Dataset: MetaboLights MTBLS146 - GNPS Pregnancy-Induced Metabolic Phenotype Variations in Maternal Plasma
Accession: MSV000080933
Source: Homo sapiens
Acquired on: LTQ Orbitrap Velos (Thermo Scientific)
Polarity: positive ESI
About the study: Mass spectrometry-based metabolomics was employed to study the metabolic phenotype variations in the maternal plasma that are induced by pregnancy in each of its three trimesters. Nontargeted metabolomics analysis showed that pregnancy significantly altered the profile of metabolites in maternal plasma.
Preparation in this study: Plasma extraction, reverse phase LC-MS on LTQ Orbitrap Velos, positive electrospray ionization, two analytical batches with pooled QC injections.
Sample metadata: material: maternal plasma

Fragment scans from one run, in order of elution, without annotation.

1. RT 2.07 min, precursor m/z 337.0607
strong (>30%): 203.109 204.032 217.109 247.145 279.159
medium (5-30%): 132.062 138.112 175.098 221.103 233.133 275.143 291.150 293.173
weak (<5%): 146.085

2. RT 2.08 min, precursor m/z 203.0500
strong (>30%): 100.092 116.101 133.124 143.073 185.070
medium (5-30%): 125.037 126.164 144.109 157.142 158.151 159.038 161.056 173.019 175.168

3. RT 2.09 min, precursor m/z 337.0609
strong (>30%): 203.101 204.030 217.088 247.101 279.149
medium (5-30%): 132.050 138.109 146.072 175.092 221.092 233.112 275.114 291.117 293.185

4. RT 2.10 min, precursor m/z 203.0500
strong (>30%): 100.093 133.134 143.067 158.155 172.052 185.034
medium (5-30%): 88.119 115.101 125.114 147.115 161.209 171.049 175.127 186.009

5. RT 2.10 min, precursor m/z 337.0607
strong (>30%): 203.069 203.995 217.061 247.078 279.093
medium (5-30%): 132.033 138.060 175.068 221.050 233.083 275.092 291.074 293.114
weak (<5%): 146.041

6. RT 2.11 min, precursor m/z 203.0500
strong (>30%): 143.069 158.174 172.163 185.149
medium (5-30%): 115.118 116.134 125.131 126.065 133.126 157.051 159.090 160.096 175.070 186.163

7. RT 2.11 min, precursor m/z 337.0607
strong (>30%): 203.105 204.043 217.105 247.114 279.157
medium (5-30%): 132.051 138.117 175.071 221.120 233.117 275.112 291.150 293.151
weak (<5%): 146.080

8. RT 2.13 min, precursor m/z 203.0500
strong (>30%): 143.009 158.051 172.169 185.155
medium (5-30%): 107.046 126.157 129.109 130.046 132.059 133.163 157.094 160.003 175.127 186.145

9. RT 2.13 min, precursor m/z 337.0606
strong (>30%): 203.107 204.051 217.096 247.134 279.132
medium (5-30%): 132.077 138.103 175.076 221.115 233.123 275.168 291.107 293.162
weak (<5%): 146.058

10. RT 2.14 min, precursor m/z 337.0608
strong (>30%): 203.100 204.026 217.080 247.094 279.108
medium (5-30%): 132.034 138.100 175.067 221.086 233.099 275.120 291.052 293.152
weak (<5%): 178.135

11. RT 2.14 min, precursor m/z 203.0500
strong (>30%): 143.120 158.206 172.112 185.152
medium (5-30%): 118.064 121.148 126.127 130.135 133.172 159.111 171.178 175.131 188.088
weak (<5%): 161.134

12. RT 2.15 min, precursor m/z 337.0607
strong (>30%): 203.118 204.046 217.109 247.134 279.143
medium (5-30%): 132.057 138.096 175.086 221.079 233.110 275.117 291.155 293.158
weak (<5%): 146.081

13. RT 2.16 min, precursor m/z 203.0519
strong (>30%): 143.055 158.180 172.213 185.035
medium (5-30%): 88.108 100.126 119.080 126.018 147.150 159.026 160.147 171.077 175.204 186.065

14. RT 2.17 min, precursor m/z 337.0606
strong (>30%): 203.085 204.010 217.093 247.105 279.112
medium (5-30%): 132.035 138.092 175.080 221.096 233.084 275.102 291.116 293.140
weak (<5%): 146.049

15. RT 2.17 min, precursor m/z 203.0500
strong (>30%): 100.134 133.146 143.046 158.146 172.219 175.180 185.171
medium (5-30%): 83.065 105.047 129.126 130.999 150.091 159.186 160.190

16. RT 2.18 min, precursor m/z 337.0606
strong (>30%): 203.106 204.019 217.090 247.123 279.120
medium (5-30%): 132.054 138.085 175.070 221.078 233.099 275.146 291.128 293.148
weak (<5%): 178.026

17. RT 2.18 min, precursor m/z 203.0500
strong (>30%): 116.023 143.042 159.202 172.155 175.126 185.206
medium (5-30%): 71.067 113.033 133.159 135.142 146.036 147.108 160.128 161.154

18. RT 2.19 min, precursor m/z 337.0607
strong (>30%): 203.102 204.048 217.106 247.125 279.159
medium (5-30%): 132.064 138.135 175.096 221.121 233.137 275.143 291.138 293.162
weak (<5%): 146.086

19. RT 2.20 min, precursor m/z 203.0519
strong (>30%): 133.165 143.097 158.120 172.176 185.084
medium (5-30%): 150.129 156.961 159.108 160.131 161.183 173.137 175.083 186.171
weak (<5%): 132.072

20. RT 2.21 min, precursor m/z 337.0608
strong (>30%): 203.090 204.025 217.071 247.104 279.101
medium (5-30%): 132.037 138.053 175.063 221.099 233.091 275.124 291.075 293.120
weak (<5%): 146.035

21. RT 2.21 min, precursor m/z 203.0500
strong (>30%): 116.095 143.079 158.162 172.130 175.123 185.197
medium (5-30%): 115.074 118.046 128.138 150.087 157.056 159.146 160.070 186.132

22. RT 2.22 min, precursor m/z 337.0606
strong (>30%): 203.114 204.043 217.101 247.111 279.138
medium (5-30%): 132.061 138.112 175.110 221.126 233.099 275.148 291.126 293.200
weak (<5%): 146.069

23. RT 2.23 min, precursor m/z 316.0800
strong (>30%): 138.165 239.133 253.203 271.140
medium (5-30%): 136.173 154.123 156.129 163.187 183.057 195.104 211.117 225.135 255.218 258.136

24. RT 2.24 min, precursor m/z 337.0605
strong (>30%): 203.087 204.022 217.074 247.105 279.097
medium (5-30%): 132.033 138.113 175.073 221.094 233.075 275.118 291.107 293.167
weak (<5%): 178.033

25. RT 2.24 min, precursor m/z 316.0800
strong (>30%): 138.167 239.139 253.173 271.129
medium (5-30%): 136.158 154.115 156.102 181.199 183.042 195.098 211.089 213.152 225.134 258.130

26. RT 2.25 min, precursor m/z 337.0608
strong (>30%): 203.076 204.028 217.101 247.102 279.119
medium (5-30%): 132.050 138.088 175.080 221.081 233.097 275.138 291.092 293.128
weak (<5%): 146.039

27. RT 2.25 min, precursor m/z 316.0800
strong (>30%): 138.182 239.142 253.180 271.155
medium (5-30%): 154.106 156.110 163.174 183.072 195.102 207.130 211.124 225.142 255.210 258.153

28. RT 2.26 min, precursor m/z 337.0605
strong (>30%): 203.053 203.995 217.060 247.094 279.098
medium (5-30%): 132.036 138.093 175.061 221.080 233.067 275.116 291.073 293.114
weak (<5%): 178.031

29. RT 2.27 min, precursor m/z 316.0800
strong (>30%): 138.175 239.143 253.209 271.149
medium (5-30%): 154.137 156.180 163.167 181.197 183.082 195.136 211.130 225.171 255.173 258.115

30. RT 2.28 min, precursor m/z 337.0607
strong (>30%): 203.146 204.062 217.113 247.186 279.152
medium (5-30%): 132.071 138.136 175.111 221.123 233.143 275.164 291.165 293.181
weak (<5%): 146.078

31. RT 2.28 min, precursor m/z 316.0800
strong (>30%): 239.181 253.245 271.177
medium (5-30%): 154.152 156.166 168.186 183.104 195.141 207.141 211.173 213.169 225.190 255.203 258.178

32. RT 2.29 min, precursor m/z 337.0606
strong (>30%): 203.068 203.998 217.074 247.082 279.103
medium (5-30%): 132.014 138.124 175.061 221.100 233.085 275.094 291.070 293.146
weak (<5%): 146.099

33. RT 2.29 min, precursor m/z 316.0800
strong (>30%): 211.166 239.181 253.239 271.186
medium (5-30%): 154.169 156.177 168.165 183.093 195.158 207.159 213.175 225.192 255.278 258.160

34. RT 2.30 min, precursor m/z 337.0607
strong (>30%): 203.113 204.044 217.089 247.143 279.133
medium (5-30%): 132.059 138.113 175.108 221.134 233.088 275.150 291.105 293.178
weak (<5%): 146.089

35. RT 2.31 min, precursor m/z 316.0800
strong (>30%): 211.168 239.182 253.234 271.193
medium (5-30%): 154.157 156.185 168.185 183.120 195.146 207.162 213.196 225.201 255.275 258.202

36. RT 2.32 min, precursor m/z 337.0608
strong (>30%): 203.106 204.039 217.111 247.142 279.132
medium (5-30%): 132.064 138.105 175.117 221.096 233.125 275.104 291.131 293.170
weak (<5%): 146.083

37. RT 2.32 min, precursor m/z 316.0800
strong (>30%): 239.199 253.248 271.167
medium (5-30%): 154.180 156.174 168.190 183.099 195.151 207.168 211.167 213.172 225.204 255.220 258.166

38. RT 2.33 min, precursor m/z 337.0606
strong (>30%): 203.125 204.050 217.114 247.167 279.163
medium (5-30%): 132.059 138.129 175.079 221.102 233.107 275.157 291.141 293.174
weak (<5%): 146.074

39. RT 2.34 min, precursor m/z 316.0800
strong (>30%): 211.176 239.210 253.270 256.312 271.211
medium (5-30%): 154.158 156.163 183.112 195.144 207.178 213.184 225.205 255.239 258.213

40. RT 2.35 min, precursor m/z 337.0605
strong (>30%): 203.106 204.030 217.082 247.129 279.122
medium (5-30%): 132.063 138.129 175.074 221.099 233.100 275.094 291.085 293.168
weak (<5%): 178.045

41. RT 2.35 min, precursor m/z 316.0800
strong (>30%): 138.173 211.127 239.170 253.211 256.270 271.151
medium (5-30%): 136.174 154.117 156.134 181.207 183.112 195.103 225.167 258.135

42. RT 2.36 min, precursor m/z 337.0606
strong (>30%): 203.149 204.050 217.098 247.151 279.120
medium (5-30%): 132.088 138.139 175.105 221.136 233.118 275.140 291.149 293.180
weak (<5%): 178.085

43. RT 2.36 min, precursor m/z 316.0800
strong (>30%): 257.325
medium (5-30%): 138.173 239.121 256.197 271.130
weak (<5%): 211.110 253.171

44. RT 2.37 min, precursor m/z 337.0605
strong (>30%): 203.118 204.040 217.100 247.144 279.154
medium (5-30%): 132.068 138.121 175.100 221.104 233.100 275.156 291.106 293.184
weak (<5%): 146.056

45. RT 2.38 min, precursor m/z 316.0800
strong (>30%): 138.166 211.121 239.124 253.158 256.271 271.133
medium (5-30%): 136.174 154.113 156.102 183.039 195.093 225.104 255.188 258.127

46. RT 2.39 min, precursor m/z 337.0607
strong (>30%): 203.137 204.060 217.116 247.150 279.175
medium (5-30%): 132.092 138.144 175.113 221.130 233.132 275.150 291.125 293.179
weak (<5%): 178.027

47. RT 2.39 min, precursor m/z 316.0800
strong (>30%): 138.172 239.130 253.192 256.209 271.130
medium (5-30%): 154.119 156.143 183.069 195.103 211.117 213.125 225.142 255.181 258.134

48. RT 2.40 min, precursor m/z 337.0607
strong (>30%): 203.121 204.067 217.124 247.133 279.156
medium (5-30%): 132.069 138.102 175.126 221.114 233.145 275.191 291.130 293.167

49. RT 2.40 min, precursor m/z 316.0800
strong (>30%): 138.184 239.139 253.187 256.273 271.144
medium (5-30%): 136.165 154.107 156.151 181.192 195.106 211.118 225.148 255.243 258.158

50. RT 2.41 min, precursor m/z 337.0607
strong (>30%): 203.089 204.027 217.053 247.103 279.126
medium (5-30%): 132.060 138.062 175.084 221.068 233.078 275.116 291.088 293.146
weak (<5%): 146.029

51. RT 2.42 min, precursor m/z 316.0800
strong (>30%): 211.128 239.168 253.190 271.181
medium (5-30%): 154.136 156.150 183.093 195.113 207.140 213.144 225.179 240.169 255.235 258.165

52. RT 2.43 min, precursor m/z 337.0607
strong (>30%): 203.053 204.011 217.045 247.091 279.107
medium (5-30%): 132.018 138.080 175.052 221.062 233.066 275.074 291.094 293.132
weak (<5%): 178.058

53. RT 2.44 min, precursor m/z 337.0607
strong (>30%): 203.081 204.019 217.072 247.108 279.137
medium (5-30%): 132.012 138.099 146.004 175.060 221.092 233.089 275.112 291.098 293.128

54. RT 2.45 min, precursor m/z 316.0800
strong (>30%): 138.173 239.133 253.180 256.206 271.122
medium (5-30%): 154.120 156.123 181.199 183.078 195.125 211.108 225.157 255.177 258.143

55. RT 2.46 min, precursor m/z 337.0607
strong (>30%): 203.086 204.010 217.052 247.104 279.111
medium (5-30%): 132.026 138.099 175.066 221.076 233.063 275.107 291.082 293.124
weak (<5%): 146.024

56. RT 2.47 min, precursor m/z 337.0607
strong (>30%): 203.083 203.995 217.034 247.108 279.103
medium (5-30%): 132.038 138.093 175.038 221.066 233.053 275.093 291.096 293.113

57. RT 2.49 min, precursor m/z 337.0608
strong (>30%): 203.072 204.017 217.079 247.111 279.089
medium (5-30%): 132.034 138.096 175.061 221.075 233.063 275.114 291.090 293.128
weak (<5%): 178.018

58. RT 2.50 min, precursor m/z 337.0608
strong (>30%): 203.103 204.053 217.081 247.102 279.132
medium (5-30%): 132.068 175.078 221.120 233.091 275.133 291.096 293.149
weak (<5%): 146.053 178.026

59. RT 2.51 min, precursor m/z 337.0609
strong (>30%): 203.124 204.042 217.125 247.125 279.148
medium (5-30%): 132.080 138.113 175.111 221.095 233.116 275.178 291.112 293.151
weak (<5%): 146.086

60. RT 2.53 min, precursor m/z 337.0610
strong (>30%): 203.094 204.006 217.067 247.102 279.111
medium (5-30%): 132.038 138.083 146.052 175.039 221.082 233.069 275.148 291.077 293.092
